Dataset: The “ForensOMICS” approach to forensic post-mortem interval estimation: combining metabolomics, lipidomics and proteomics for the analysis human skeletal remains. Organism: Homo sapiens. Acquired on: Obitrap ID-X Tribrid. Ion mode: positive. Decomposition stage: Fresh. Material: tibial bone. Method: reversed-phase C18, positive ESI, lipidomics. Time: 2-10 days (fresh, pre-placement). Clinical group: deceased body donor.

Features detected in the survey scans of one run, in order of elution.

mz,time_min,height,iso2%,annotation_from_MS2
938.7495,10.44,8.6e6,-,
912.7327,10.44,6.2e6,-,
838.7483,10.44,3.8e6,-,
699.5963,10.47,3.0e6,17,
864.7640,10.48,2.1e7,-,
1080.7978,10.48,4.3e6,-,
650.6453,10.49,1.7e7,12,Cer 42:1;O2; C42H83NO3 [M+H]+
632.6347,10.49,4.9e6,-,C42H82NO2+
890.7802,10.51,6.2e7,-,
855.7437,10.51,1.2e7,-,C55H98O6 [M+H]+
862.7494,10.55,1.5e7,-,C53H100NO7+
736.6457,10.55,6.3e6,19,
894.7763,10.57,4.6e6,-,
836.7336,10.58,6.2e6,-,
916.7960,10.60,6.4e7,-,C57H106NO7+
944.8268,10.60,1.7e7,-,
920.7921,10.60,6.6e6,-,
895.7351,10.60,6.0e6,-,
921.7503,10.60,5.2e6,-,
762.6611,10.60,5.0e6,-,TG 44:3; C47H84O6 [M+NH4]+
948.8219,10.60,3.1e6,-,
871.7383,10.61,1.1e7,20,
908.7913,10.74,9.6e7,23,C55H106NO8+
934.8067,10.74,7.4e7,-,C57H104O8 [M+NH4]+
888.7652,10.74,3.4e7,-,C55H98O7 [M+NH4]+
914.7807,10.74,2.2e7,-,C57H104NO7+
913.7466,10.74,1.1e7,-,
942.8117,10.74,1.0e7,-,
883.7781,10.74,8.7e6,-,
897.7522,10.74,7.3e6,-,
893.7201,10.74,4.0e6,-,
915.7839,10.79,1.5e7,-,
919.7353,10.79,3.0e6,-,
940.7657,10.81,5.2e6,-,
963.8414,10.82,1.2e7,-,
898.7563,10.82,4.1e6,-,
964.8454,10.84,4.7e6,-,
962.8374,10.85,2.0e7,-,
960.8222,10.85,7.5e6,-,
939.7620,10.86,8.7e6,-,
866.7786,10.89,4.5e6,-,
857.7589,10.89,4.1e6,19,
892.7955,10.90,3.4e7,22,
923.7660,10.91,6.4e6,-,
918.8111,10.92,4.0e7,-,
946.8420,10.92,1.5e7,20,
712.6453,10.96,2.8e6,12,
868.7595,10.97,5.5e6,17,
738.6611,10.98,1.1e7,17,
896.7896,10.98,3.2e6,13,
764.6766,11.01,2.2e7,29,
944.8272,11.01,1.1e7,-,C59H110NO7+
792.7054,11.01,9.0e6,-,
882.7177,11.01,3.4e6,29,
790.6922,11.05,2.0e7,-,TG 46:3; C49H88O6 [M+NH4]+
864.7647,11.05,1.5e7,-,C53H98O7 [M+NH4]+
890.7803,11.06,2.7e7,-,C55H100O7 [M+NH4]+
818.7210,11.06,8.2e6,14,
869.7199,11.06,3.0e6,-,
895.7357,11.07,5.5e6,-,
816.7077,11.10,1.5e7,-,
921.7514,11.10,3.8e6,-,
821.6631,11.10,2.8e6,15,
937.8255,11.13,6.8e6,22,
844.7373,11.13,6.1e6,-,
910.8061,11.13,3.1e6,-,
842.7228,11.17,7.3e6,-,TG 50:5; C53H92O6 [M+NH4]+
964.8528,11.17,5.1e6,-,
941.7781,11.17,3.0e6,-,
870.7522,11.18,3.3e6,-,
936.8222,11.21,1.1e7,-,
868.7385,11.21,5.1e6,-,
965.8568,11.21,3.6e6,-,
894.7539,11.28,3.8e6,-,
593.9441,11.37,7.1e6,-,
557.4135,11.37,4.9e6,-,
948.8569,11.37,3.4e6,20,
527.9050,11.37,3.2e6,-,
912.7621,11.41,3.3e6,-,
884.7335,11.42,5.1e6,28,
740.6770,11.43,6.0e6,15,
771.6477,11.43,4.1e6,14,C47H88O6 [M+Na]+
766.6924,11.44,3.1e7,20,TG 44:1; C47H88O6 [M+NH4]+
794.7188,11.44,1.6e7,14,
910.7492,11.44,5.2e6,-,
797.6630,11.46,5.6e6,-,
792.7078,11.48,6.8e7,-,
892.7958,11.48,2.3e7,25,
918.8116,11.48,1.9e7,-,C57H104O7 [M+NH4]+
920.8254,11.48,1.4e7,18,
821.7404,11.48,1.1e7,-,
946.8428,11.48,8.3e6,-,
897.7521,11.48,4.2e6,-,
923.7691,11.48,3.1e6,-,
866.7800,11.48,2.8e6,18,C53H104NO7+
823.6785,11.51,9.1e6,17,
818.7232,11.52,1.0e8,27,
846.7512,11.52,3.8e7,16,
849.6936,11.56,7.7e6,20,C53H94NaO6+
844.7385,11.57,8.7e7,-,TG 50:4; C53H94O6 [M+NH4]+
872.7667,11.57,3.4e7,16,
890.7813,11.58,1.0e7,-,
934.8062,11.58,9.5e6,-,
908.7904,11.58,9.0e6,-,
526.4322,11.58,8.0e6,-,
570.4581,11.58,7.5e6,-,
916.7967,11.58,7.4e6,-,
482.4062,11.58,7.3e6,-,
614.4844,11.58,7.0e6,7,
658.5109,11.58,5.1e6,-,
438.3799,11.58,5.0e6,-,
907.7791,11.58,5.0e6,-,
512.4165,11.58,4.9e6,-,
468.3903,11.58,4.8e6,-,
556.4425,11.58,4.6e6,-,
948.7197,11.58,4.4e6,16,
702.5371,11.58,4.1e6,-,
992.7457,11.58,4.1e6,-,
816.6415,11.58,3.7e6,-,
600.4689,11.58,3.7e6,-,
888.7653,11.58,3.7e6,-,
772.6150,11.58,3.4e6,-,
914.7806,11.58,3.1e6,-,
1081.8021,11.58,3.0e6,-,
644.4951,11.58,3.0e6,-,
964.7147,11.58,2.8e6,-,
424.3645,11.58,2.8e6,-,
728.5891,11.58,2.8e6,-,
832.6361,11.58,2.8e6,-,
1008.7414,11.58,2.8e6,-,
920.6879,11.58,2.8e6,-,
684.5629,11.58,2.7e6,-,
533.7184,11.61,3.0e6,-,
870.7539,11.62,5.7e7,-,
875.7093,11.62,5.6e6,23,C55H96O6 [M+Na]+
898.7830,11.63,1.9e7,20,
897.7727,11.65,2.1e7,-,
896.7695,11.68,3.4e7,-,TG 54:6; C57H98O6 [M+NH4]+
924.7999,11.68,1.2e7,22,C59H106NO6+
901.7250,11.68,4.7e6,19,
780.7077,11.69,3.0e6,22,TG 45:1; C48H90O6 [M+NH4]+
807.7267,11.72,3.7e6,-,
571.9309,11.74,5.4e6,-,
527.4032,11.74,4.8e6,-,
549.9180,11.74,4.4e6,-,
535.4007,11.74,3.8e6,-,
832.7388,11.75,1.1e7,-,TG 49:3; C52H94O6 [M+NH4]+
886.7487,11.75,6.7e6,-,
806.7234,11.75,6.4e6,-,TG 47:2; C50H92O6 [M+NH4]+
912.7644,11.75,6.0e6,-,
860.7676,11.75,5.4e6,14,
914.7779,11.75,4.6e6,-,C57H104NO7+
616.4586,11.75,3.5e6,-,
505.3906,11.75,3.0e6,-,
858.7540,11.79,8.0e6,-,TG 51:4; C54H96O6 [M+NH4]+
886.7847,11.79,3.2e6,24,
922.7854,11.88,9.0e6,-,
950.8156,11.88,3.5e6,21,
825.6940,11.91,1.1e7,17,C51H94O6 [M+Na]+
799.6788,11.91,5.7e6,17,
794.7234,11.92,8.0e7,18,
849.7697,11.92,2.7e7,6,
768.7078,11.92,9.1e6,13,
820.7388,11.93,2.0e8,23,TG 48:2; C51H94O6 [M+NH4]+
846.7541,11.97,3.3e8,23,TG 50:3; C53H96O6 [M+NH4]+
875.7853,11.99,2.9e7,7,
851.7092,11.99,1.3e7,20,C53H96O6 [M+Na]+
901.6248,11.99,3.1e6,-,
1125.8273,11.99,2.8e6,-,
874.7792,12.02,7.4e7,-,
872.7698,12.05,3.0e8,-,
898.7854,12.06,1.9e8,-,TG 54:5; C57H100O6 [M+NH4]+
877.7251,12.06,1.4e7,20,
926.8164,12.07,2.5e7,23,
557.9152,12.07,3.0e6,-,
903.7408,12.08,8.3e6,23,C57H100O6 [M+Na]+
1036.7715,12.10,5.5e6,-,
1168.8501,12.10,5.4e6,22,
1124.8239,12.10,5.3e6,-,
1080.7980,12.10,4.8e6,-,
879.6117,12.10,4.5e6,8,
890.7795,12.10,4.0e6,-,
916.7950,12.10,3.5e6,-,
1096.7928,12.10,3.3e6,-,
1140.8186,12.10,3.2e6,-,
876.6614,12.10,3.1e6,-,
1184.8450,12.10,3.0e6,-,
922.7849,12.10,2.9e6,-,
808.7388,12.18,8.4e6,-,
834.7543,12.20,2.7e7,26,TG 49:2; C52H96O6 [M+NH4]+
839.7094,12.20,3.6e6,21,C52H96O6 [M+Na]+
860.7697,12.23,3.9e7,-,TG 51:3; C54H98O6 [M+NH4]+
886.7853,12.23,1.7e7,-,TG 53:4; C56H100O6 [M+NH4]+
888.7990,12.23,1.4e7,18,
865.7250,12.23,6.4e6,19,C54H98O6 [M+Na]+
914.8165,12.23,4.7e6,22,
950.8166,12.24,2.8e6,-,
872.7700,12.27,1.5e7,-,
846.7544,12.27,8.7e6,-,TG 50:3; C53H96O6 [M+NH4]+
820.7389,12.27,4.2e6,-,
924.8010,12.28,1.2e7,-,TG 56:6; C59H102O6 [M+NH4]+
952.8309,12.28,4.4e6,26,
903.7408,12.30,3.6e6,-,
898.7854,12.31,1.5e7,-,
853.7249,12.40,1.3e7,18,C53H98O6 [M+Na]+
827.7099,12.40,5.3e6,15,
848.7698,12.41,3.6e8,21,TG 50:2; C53H98O6 [M+NH4]+
822.7545,12.41,1.2e8,17,TG 48:1; C51H96O6 [M+NH4]+
877.7986,12.41,3.1e7,6,
1168.8493,12.41,3.7e6,-,
796.7387,12.42,7.6e6,15,TG 46:0; C49H94O6 [M+NH4]+
874.7852,12.44,5.0e8,23,
900.8005,12.45,2.7e8,-,
880.7436,12.50,8.5e6,-,
928.8312,12.52,3.4e7,22,
903.8164,12.52,3.4e7,-,
879.7402,12.52,1.6e7,-,
905.7557,12.52,1.2e7,22,
926.8162,12.52,9.9e6,-,TG 56:5; C59H104O6 [M+NH4]+
867.7405,12.66,5.1e6,19,
862.7853,12.66,3.2e7,27,TG 51:2; C54H100O6 [M+NH4]+
888.8010,12.66,2.2e7,-,TG 53:3; C56H102O6 [M+NH4]+
836.7698,12.66,1.2e7,18,TG 49:1; C52H98O6 [M+NH4]+
916.8313,12.66,5.4e6,22,TG 55:3; C58H106O6 [M+NH4]+
893.7561,12.66,3.6e6,22,C56H102O6 [M+Na]+
549.9179,12.77,4.0e6,-,
527.9049,12.77,3.0e6,-,
926.8165,12.80,3.8e6,-,TG 56:5; C59H104O6 [M+NH4]+
907.7716,12.86,1.3e7,19,C57H104O6 [M+Na]+
930.8471,12.87,2.9e7,26,
1124.8242,12.87,3.8e6,-,
1080.7980,12.87,3.7e6,25,
875.7899,12.87,3.5e6,-,
848.7697,12.87,3.1e6,-,
1168.8502,12.87,3.0e6,-,
902.8167,12.88,3.5e8,29,TG 54:3; C57H104O6 [M+NH4]+
876.8014,12.89,4.5e8,21,TG 52:2; C55H102O6 [M+NH4]+
881.7564,12.89,1.7e7,19,C55H102O6 [M+Na]+
850.7856,12.89,1.1e8,17,
824.7703,12.91,4.0e6,20,
928.8318,12.92,1.1e7,-,TG 56:4; C59H106O6 [M+NH4]+
855.7409,12.92,3.6e6,-,
890.8163,13.12,1.3e7,28,TG 53:2; C56H104O6 [M+NH4]+
864.8007,13.12,5.6e6,-,TG 51:1; C54H102O6 [M+NH4]+
916.8319,13.12,3.9e6,-,TG 55:3; C58H106O6 [M+NH4]+
918.8455,13.12,3.7e6,-,
935.8032,13.32,4.1e6,24,
958.8783,13.32,4.0e6,24,
930.8478,13.33,2.0e7,-,
904.8322,13.37,1.1e8,26,TG 54:2; C57H106O6 [M+NH4]+
878.8165,13.37,4.6e7,21,TG 52:1; C55H104O6 [M+NH4]+
932.8614,13.37,1.9e7,21,
909.7875,13.38,1.1e7,20,C57H106O6 [M+Na]+
883.7719,13.38,4.9e6,17,C55H104O6 [M+Na]+
874.7850,13.56,1.1e7,-,TG 52:3; C55H100O6 [M+NH4]+
876.7982,13.56,6.7e6,19,
900.8004,13.56,6.1e6,-,
902.8147,13.56,5.9e6,-,
526.4328,13.69,1.8e7,-,
570.4589,13.69,1.8e7,-,
614.4852,13.69,1.7e7,-,
658.5116,13.69,1.4e7,-,
904.6937,13.69,1.3e7,18,
992.7464,13.69,1.3e7,19,
1036.7728,13.69,1.2e7,20,
556.4431,13.69,1.2e7,-,
948.7203,13.69,1.2e7,21,
860.6674,13.69,1.2e7,13,
482.4066,13.69,1.2e7,-,
1080.7989,13.69,1.1e7,22,
512.4172,13.69,1.1e7,-,
816.6417,13.69,1.1e7,12,
702.5378,13.69,1.1e7,-,
600.4695,13.69,1.0e7,-,
772.6154,13.69,9.4e6,-,
728.5896,13.69,8.1e6,-,
644.4960,13.69,8.0e6,-,
964.7150,13.69,7.9e6,20,
876.6626,13.69,7.7e6,-,
788.6104,13.69,7.5e6,-,
1008.7415,13.69,7.4e6,-,
746.5641,13.69,7.3e6,-,
832.6364,13.69,7.3e6,-,
1052.7675,13.69,7.1e6,25,
468.3909,13.69,6.8e6,-,
1096.7941,13.69,6.6e6,26,
684.5632,13.69,6.2e6,-,
688.5220,13.69,6.2e6,-,
438.3802,13.69,5.7e6,-,
744.5847,13.69,5.6e6,-,
640.5372,13.69,5.1e6,-,
1184.8467,13.69,5.0e6,-,
700.5584,13.69,4.9e6,-,
790.5898,13.69,4.5e6,-,
540.4486,13.69,4.4e6,-,
732.5482,13.69,4.1e6,-,
476.3078,13.69,3.8e6,-,
656.5321,13.69,3.8e6,-,
584.4746,13.69,3.8e6,-,
432.2816,13.69,3.7e6,-,
628.5006,13.69,3.5e6,-,
612.5060,13.69,3.2e6,-,
424.3649,13.69,3.2e6,-,
496.4223,13.69,3.2e6,-,
596.5108,13.69,3.2e6,-,
520.3338,13.69,2.9e6,-,
388.2554,13.69,2.8e6,-,
1124.8251,13.69,1.0e7,24,
920.6882,13.69,7.1e6,-,
879.6122,13.69,5.9e6,-,
843.5835,13.69,4.0e6,-,
874.7862,13.70,7.9e7,-,
876.7996,13.70,5.2e7,-,TG 52:2; C55H102O6 [M+NH4]+
848.7706,13.70,4.3e7,-,TG 50:2; C53H98O6 [M+NH4]+
900.8016,13.70,4.3e7,-,
902.8158,13.70,4.1e7,27,
1168.8510,13.70,9.7e6,24,
858.1010,13.70,8.7e6,-,
778.0464,13.70,8.4e6,-,
821.5708,13.70,6.7e6,-,
800.0594,13.70,6.7e6,-,
1140.8199,13.70,5.8e6,22,
907.7758,13.70,5.4e6,-,
836.5891,13.70,5.3e6,-,
901.6253,13.70,4.4e6,-,
881.7571,13.70,4.1e6,-,
923.6384,13.70,3.9e6,-,
858.6024,13.70,3.8e6,-,
865.5973,13.70,3.4e6,-,
815.0782,13.70,2.9e6,-,
731.9607,13.70,2.9e6,-,
874.7850,13.80,3.4e6,-,
902.8154,13.80,2.9e6,-,TG 54:3; C57H104O6 [M+NH4]+
906.8478,13.84,3.8e6,24,TG 54:1; C57H108O6 [M+NH4]+
874.7847,14.11,7.2e6,-,
876.7989,14.11,5.6e6,-,C55H102O6 [M+NH4]+
902.8148,14.11,5.4e6,-,C57H104O6 [M+NH4]+
900.8002,14.11,4.3e6,-,
874.7848,14.20,1.0e7,-,C55H104NO6+
876.7988,14.20,7.7e6,-,C55H102O6 [M+NH4]+
902.8153,14.20,6.6e6,-,C57H108NO6+
901.8041,14.20,3.5e6,-,
874.7847,14.24,4.5e6,-,C55H104NO6+
902.8151,14.24,3.4e6,-,C57H108NO6+
874.7848,14.47,8.0e6,-,
876.7987,14.47,5.7e6,-,
902.8146,14.47,5.3e6,-,TG 54:3; C57H104O6 [M+NH4]+
848.7688,14.47,4.7e6,-,C53H102NO6+
900.8003,14.47,4.5e6,-,
874.7847,14.57,3.3e6,-,
874.7848,14.66,1.7e7,-,
876.7985,14.66,1.3e7,-,
902.8145,14.66,1.1e7,-,TG 54:3; C57H104O6 [M+NH4]+
874.7848,14.77,2.8e6,-,
848.7692,14.89,2.9e6,-,
874.7850,14.92,5.7e6,-,
876.7989,14.92,4.2e6,-,TG 52:2; C55H102O6 [M+NH4]+
902.8152,14.92,4.0e6,-,C57H108NO6+
900.8007,14.92,2.9e6,-,
